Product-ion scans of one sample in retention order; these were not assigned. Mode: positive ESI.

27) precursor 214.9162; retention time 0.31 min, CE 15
 mass/charge     Relative
     118.919          441
     138.911          705
     150.915          529
     164.974          999
     182.993          705
     183.072          441

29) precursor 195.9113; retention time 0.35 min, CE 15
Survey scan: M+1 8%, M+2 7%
 mass/charge     Relative
     112.076          456
     118.918          413
     120.939          348
     120.954          369
     132.992          304
     136.927          500
     138.950          999
     138.961          673
     156.967          304

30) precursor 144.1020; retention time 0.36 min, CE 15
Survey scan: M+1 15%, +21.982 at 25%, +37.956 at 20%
 mass/charge     Relative
     116.145          291
     126.042          333
     128.072          999
     136.052          437
     144.102          521

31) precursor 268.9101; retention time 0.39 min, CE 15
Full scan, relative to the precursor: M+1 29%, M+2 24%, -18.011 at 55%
 mass/charge     Relative
     137.962          219
     147.873          274
     166.934          397
     169.867          233
     191.881          260
     210.885          205
     211.070          342
     212.873          999
     230.951          383
     246.900          342

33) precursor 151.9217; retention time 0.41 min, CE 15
 mass/charge     Relative
     100.881          714
     132.060          476
     136.869          999
     138.983          500

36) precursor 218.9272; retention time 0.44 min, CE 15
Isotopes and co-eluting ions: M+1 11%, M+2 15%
 mass/charge     Relative
     115.053          384
     117.000          999
     118.923          506
     120.952          743
     122.909          666
     136.916          948
     136.929          563
     152.027          410
     179.088          538
     207.095          819

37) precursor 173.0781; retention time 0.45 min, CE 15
 mass/charge     Relative
     138.951          999
     153.966          394
     159.107          447

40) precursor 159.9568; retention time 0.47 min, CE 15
 mass/charge     Relative
     118.042          713
     147.220          999

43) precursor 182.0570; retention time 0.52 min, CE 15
 mass/charge     Relative
     101.933          601
     143.403          999
     154.008          605
     157.338          424

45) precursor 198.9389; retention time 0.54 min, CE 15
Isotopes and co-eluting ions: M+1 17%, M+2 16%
 mass/charge     Relative
     109.960          306
     112.923          754
     126.063          958
     142.956          999
     153.066          408
     161.088          449
     164.186          408
     169.101          530
     184.922          530
     186.823          632

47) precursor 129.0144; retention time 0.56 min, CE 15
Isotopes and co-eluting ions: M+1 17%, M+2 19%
 mass/charge     Relative
     100.026          521
     101.019          413
     112.922          999

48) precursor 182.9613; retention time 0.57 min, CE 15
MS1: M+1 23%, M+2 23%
 mass/charge     Relative
     108.961          169
     112.922          215
     126.971          710
     129.972          235
     130.928          361
     140.917          999
     140.922          255
     144.993          247
     158.926          181
     163.992          215

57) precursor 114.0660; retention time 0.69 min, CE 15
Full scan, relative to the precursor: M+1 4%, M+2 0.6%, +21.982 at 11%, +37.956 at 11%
 mass/charge     Relative
     100.057           28
     100.951           39
     101.041           42
     101.995           36
     102.127           28
     104.995           29
     105.075           34
     110.144           29
     111.960           37
     114.066          999

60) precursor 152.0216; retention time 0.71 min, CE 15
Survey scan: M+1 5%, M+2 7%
 mass/charge     Relative
     109.077          999
     114.065          786
     118.054          917

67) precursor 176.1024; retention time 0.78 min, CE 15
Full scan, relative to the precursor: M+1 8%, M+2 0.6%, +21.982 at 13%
 mass/charge     Relative
     130.064          320
     130.124          346
     132.082          999
     134.059          346
     138.070          320
     151.049          400
     151.095          320
     157.103          400
     159.057          346
     163.061          559

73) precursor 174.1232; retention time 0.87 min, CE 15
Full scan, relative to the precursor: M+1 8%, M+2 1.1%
 mass/charge     Relative
     104.049          460
     114.055          233
     120.052          380
     120.955          159
     130.063          999
     131.065          250
     132.041          154
     132.045          565
     133.046          252
     158.058          300

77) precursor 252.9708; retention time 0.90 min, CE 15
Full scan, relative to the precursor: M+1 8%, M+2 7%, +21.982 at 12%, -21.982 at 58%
 mass/charge     Relative
     107.060          615
     121.030          666
     152.056          999
     165.077          819
     167.116          717
     179.039          845
     196.071          765
     207.060          640
     210.039          614
     219.122          666

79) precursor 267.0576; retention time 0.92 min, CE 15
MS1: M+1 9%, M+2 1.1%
 mass/charge     Relative
     110.071          999
     140.016          112
     144.100          135
     148.004          183
     152.063          118
     161.072          242
     172.051          142
     187.999          183
     221.268          177
     267.054          189

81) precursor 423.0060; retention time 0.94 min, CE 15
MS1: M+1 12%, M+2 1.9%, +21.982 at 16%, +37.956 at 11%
 mass/charge     Relative
     122.973           74
     124.991          999
     125.994           82
     140.985           66
     150.970          147
     168.977          128
     168.983          218
     186.994           73
     328.080           73
     405.144           68

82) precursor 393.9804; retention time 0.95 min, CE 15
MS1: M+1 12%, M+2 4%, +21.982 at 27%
 mass/charge     Relative
     101.976          989
     112.965          475
     129.972          504
     139.956          529
     155.951          562
     177.998          427
     200.022          417
     201.954          999
     215.016          795
     271.939          524

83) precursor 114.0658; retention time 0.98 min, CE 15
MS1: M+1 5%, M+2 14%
 mass/charge     Relative
     114.091          999

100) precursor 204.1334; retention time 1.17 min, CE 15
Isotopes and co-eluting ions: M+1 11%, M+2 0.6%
 mass/charge     Relative
     116.988           79
     137.028           75
     137.982          124
     147.053          139
     157.083          102
     158.129          999
     160.074          177
     185.059          113
     186.220           75
     186.898          350

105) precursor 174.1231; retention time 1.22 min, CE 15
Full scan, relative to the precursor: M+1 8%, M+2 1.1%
 mass/charge     Relative
     108.066          214
     121.064          198
     125.070          232
     127.938          440
     130.066          305
     130.850          251
     132.961          270
     146.061          198
     148.179          216
     174.123          999

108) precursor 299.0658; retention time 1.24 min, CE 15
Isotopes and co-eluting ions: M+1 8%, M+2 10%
 mass/charge     Relative
     106.026          233
     110.016          175
     115.942          214
     122.043          175
     127.040          999
     150.100          268
     168.114          355
     186.016          379
     218.957          185
     258.089          272

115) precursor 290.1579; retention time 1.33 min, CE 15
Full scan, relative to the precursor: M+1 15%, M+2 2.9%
 mass/charge     Relative
     116.036          910
     129.057          696
     130.063          518
     144.100          999
     160.075          660
     175.004          571
     177.969          660
     213.074          535
     216.000          642
     243.052          660

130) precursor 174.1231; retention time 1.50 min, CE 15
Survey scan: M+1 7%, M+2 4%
 mass/charge     Relative
     103.057          247
     127.977          233
     130.059          359
     130.064          827
     130.069          999
     130.119          854
     130.124          379
     136.929          698
     157.078          858
     174.124          583

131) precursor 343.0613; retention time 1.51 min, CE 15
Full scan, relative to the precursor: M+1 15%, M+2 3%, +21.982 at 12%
 mass/charge     Relative
     108.044          599
     115.949          581
     160.993          890
     164.927          944
     165.992          672
     201.239          599
     264.921          999
     267.189          726
     321.316          690
     343.063          563

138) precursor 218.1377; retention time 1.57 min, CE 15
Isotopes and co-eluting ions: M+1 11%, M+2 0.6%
 mass/charge     Relative
     103.053           91
     115.053           32
     130.065          999
     131.070           29
     132.044          575
     136.931           31
     144.100           55
     157.076          242
     158.060          478
     175.086           86

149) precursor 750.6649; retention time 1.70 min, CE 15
 mass/charge     Relative
     180.086          323
     252.093          210
     388.992          210
     405.179          240
     501.986          231
     613.949          445
     618.756          254
     619.776          298
     667.633          235
     750.662          999

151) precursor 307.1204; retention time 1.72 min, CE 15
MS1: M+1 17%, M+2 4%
 mass/charge     Relative
     100.024          127
     112.022          132
     122.071          112
     146.058          106
     166.083          145
     169.124          114
     177.101          142
     180.088          999
     188.067          132
     213.120          147

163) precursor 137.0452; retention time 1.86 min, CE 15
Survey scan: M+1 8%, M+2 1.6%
 mass/charge     Relative
     111.987          428
     119.035          599
     120.081          446
     121.029          473
     122.024          428
     123.045          999

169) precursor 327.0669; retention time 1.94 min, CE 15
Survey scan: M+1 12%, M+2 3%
 mass/charge     Relative
     132.042          353
     136.040          654
     151.037          656
     161.003          293
     233.035          438
     234.039          390
     246.045          580
     251.998          290
     279.994          762
     308.025          999

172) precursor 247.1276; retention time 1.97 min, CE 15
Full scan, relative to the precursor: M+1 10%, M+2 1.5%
 mass/charge     Relative
     121.028          999
     124.008          840
     128.061          739
     144.079          825
     148.970          949
     155.115          854
     156.120          695
     158.065          912
     167.048          680
     203.081          695

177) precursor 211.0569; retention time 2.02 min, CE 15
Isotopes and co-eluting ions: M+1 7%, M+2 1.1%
 mass/charge     Relative
     110.933          122
     130.923          147
     151.944          113
     163.876          162
     165.902          135
     171.089          140
     174.834          193
     175.167          122
     181.859          152
     211.056          999

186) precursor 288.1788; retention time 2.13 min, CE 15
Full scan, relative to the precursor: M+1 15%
 mass/charge     Relative
     123.043          479
     160.048          505
     204.048          479
     208.065          453
     209.104          518
     221.109          453
     245.131          544
     271.840          466
     288.175          518
     288.180          999

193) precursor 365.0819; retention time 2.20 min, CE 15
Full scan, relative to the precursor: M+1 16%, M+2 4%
 mass/charge     Relative
     111.026           63
     147.118           63
     172.094           69
     173.129           61
     187.006          999
     188.008          180
     203.071           58
     205.016          271
     278.148           88
     284.976          172

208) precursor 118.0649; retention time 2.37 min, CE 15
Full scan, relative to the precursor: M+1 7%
 mass/charge     Relative
     111.042          999
     118.061          358
     118.067          836

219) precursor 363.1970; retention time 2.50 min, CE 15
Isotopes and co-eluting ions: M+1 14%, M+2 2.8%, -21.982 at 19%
 mass/charge     Relative
     125.831           14
     130.064           13
     168.976           14
     178.060           15
     181.055           16
     186.995           14
     215.224           14
     228.785           22
     242.206           16
     363.197          999

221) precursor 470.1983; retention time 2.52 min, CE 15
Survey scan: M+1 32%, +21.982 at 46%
 mass/charge     Relative
     102.091          330
     103.055           42
     131.049           58
     133.065           30
     149.059           77
     193.084           77
     294.168          999
     295.172          269
     295.189           91
     296.176           50

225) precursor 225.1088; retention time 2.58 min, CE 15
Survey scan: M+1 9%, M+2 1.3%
 mass/charge     Relative
     117.910          173
     121.029          182
     137.096          173
     149.098          416
     153.025          186
     158.052          282
     168.079          329
     191.878          169
     200.876          189
     225.108          999

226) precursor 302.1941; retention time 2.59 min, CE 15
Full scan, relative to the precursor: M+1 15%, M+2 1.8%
 mass/charge     Relative
     117.003          273
     137.058          340
     139.094          291
     141.091          346
     144.100          468
     153.015          518
     204.121          419
     241.070          316
     275.832          279
     302.192          999

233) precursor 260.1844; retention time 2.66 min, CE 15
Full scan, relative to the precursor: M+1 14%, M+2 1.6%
 mass/charge     Relative
     128.050          563
     143.086          581
     160.077          726
     175.086          454
     179.033          627
     179.041          486
     184.076          463
     195.068          681
     195.979          590
     260.181          999

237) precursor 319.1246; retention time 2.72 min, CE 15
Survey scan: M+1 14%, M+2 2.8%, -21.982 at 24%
 mass/charge     Relative
     128.059          774
     137.059          677
     169.103          983
     182.066          677
     187.961          644
     190.079          693
     199.981          935
     243.136          725
     281.047          660
     319.120          999

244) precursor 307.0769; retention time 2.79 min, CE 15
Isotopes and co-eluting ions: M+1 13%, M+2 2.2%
 mass/charge     Relative
     113.975           84
     132.977           68
     141.969           85
     147.012          646
     147.982          934
     163.006          999
     165.024          139
     165.992           65
     226.969           90
     291.191           72

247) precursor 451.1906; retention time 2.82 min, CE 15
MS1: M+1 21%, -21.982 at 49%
 mass/charge     Relative
     195.111          323
     209.998          260
     222.041          310
     247.067          260
     267.940          298
     275.148          425
     275.161          999
     413.260          399
     424.073          323
     451.187          702

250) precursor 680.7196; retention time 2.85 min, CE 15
 mass/charge     Relative
     214.082          652
     358.036          504
     427.367          520
     494.065          405
     494.135          768
     499.241          999
     516.267          512
     556.696          479
     675.048          784
     680.719          934

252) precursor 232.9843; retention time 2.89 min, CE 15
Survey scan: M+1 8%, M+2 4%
 mass/charge     Relative
     121.983          509
     126.972          412
     132.904          599
     134.990          999
     141.022          636
     151.009          599
     164.104          545
     168.926          436
     177.090          436
     220.073          454

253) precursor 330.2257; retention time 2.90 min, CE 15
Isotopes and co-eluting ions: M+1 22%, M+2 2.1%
 mass/charge     Relative
     115.055          999
     115.137          489
     130.077          569
     145.101          740
     149.094          635
     178.060          516
     188.066          529
     219.070          463
     249.166          582
     330.223          793

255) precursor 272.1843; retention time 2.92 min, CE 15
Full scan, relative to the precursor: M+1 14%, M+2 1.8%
 mass/charge     Relative
     111.080           86
     129.092           52
     131.050           43
     144.100          341
     144.105           74
     145.105           56
     213.111          498
     214.113           46
     239.243           52
     272.184          999

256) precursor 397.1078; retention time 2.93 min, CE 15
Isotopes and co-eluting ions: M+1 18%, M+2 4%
 mass/charge     Relative
     125.096           97
     169.048           99
     180.069           97
     199.019           96
     221.077          999
     222.186          129
     223.094          386
     237.041          169
     251.108          232
     360.712           99

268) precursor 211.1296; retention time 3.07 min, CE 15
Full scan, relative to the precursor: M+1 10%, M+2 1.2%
 mass/charge     Relative
     113.977          478
     128.868          739
     129.072          500
     133.099          999
     135.172          760
     137.098          911
     140.051          739
     150.913          521
     161.025          739
     177.919          608

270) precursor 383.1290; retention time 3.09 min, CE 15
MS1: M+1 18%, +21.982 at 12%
 mass/charge     Relative
     165.111          853
     168.098          814
     177.140          774
     180.078          675
     207.097          913
     209.117          999
     237.067          734
     313.092          734
     325.094          814
     350.121          714

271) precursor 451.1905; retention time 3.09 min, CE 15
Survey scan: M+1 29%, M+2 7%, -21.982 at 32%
 mass/charge     Relative
     140.065          305
     173.976          326
     222.069          448
     231.101          299
     275.156          661
     275.165          999
     277.173          473
     281.760          672
     332.115          468
     451.192          400

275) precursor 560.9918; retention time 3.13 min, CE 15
 mass/charge     Relative
     115.050          331
     198.085          213
     291.784          284
     351.198          180
     469.771          201
     486.302          364
     487.226          195
     498.318          192
     499.292          236
     543.323          999

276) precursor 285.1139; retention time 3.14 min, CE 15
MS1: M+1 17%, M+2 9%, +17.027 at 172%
 mass/charge     Relative
     113.870          786
     125.024          999
     132.903          680
     169.067          786
     181.073          659
     214.125          893
     215.031          617
     245.169          935
     256.186          723
     270.202          850

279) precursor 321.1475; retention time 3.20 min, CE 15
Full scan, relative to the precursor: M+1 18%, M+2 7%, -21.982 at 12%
 mass/charge     Relative
     106.027          445
     115.055          431
     150.915          525
     159.999          552
     191.147          606
     195.034          431
     210.014          458
     222.133          674
     245.153          445
     321.149          999

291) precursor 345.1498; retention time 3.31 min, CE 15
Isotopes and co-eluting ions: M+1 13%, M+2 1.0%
 mass/charge     Relative
     109.100           32
     136.920           33
     151.116           30
     157.079           32
     174.103           45
     178.146           33
     220.105           41
     270.120           36
     299.869           30
     345.149          999

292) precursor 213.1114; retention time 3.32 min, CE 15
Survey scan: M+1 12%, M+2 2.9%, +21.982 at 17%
 mass/charge     Relative
     115.055          999
     124.140          773
     131.085          471
     139.006          792
     142.077          565
     152.060          659
     154.079          942
     155.084          679
     156.052          639
     158.073          829

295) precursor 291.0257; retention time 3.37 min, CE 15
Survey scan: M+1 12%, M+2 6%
 mass/charge     Relative
     105.954          999
     108.041          717
     131.048          926
     166.056          468
     168.057          546
     176.030          624
     176.898          484
     203.067          859
     247.098          578
     256.119          453

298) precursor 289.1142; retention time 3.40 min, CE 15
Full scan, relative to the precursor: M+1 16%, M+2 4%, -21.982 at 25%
 mass/charge     Relative
     115.054          999
     131.050          232
     132.056          144
     143.048          208
     144.053          158
     146.061          223
     160.050          342
     171.045          198
     203.068          698
     243.078          182

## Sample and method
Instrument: Waters SYNAPT G2-S
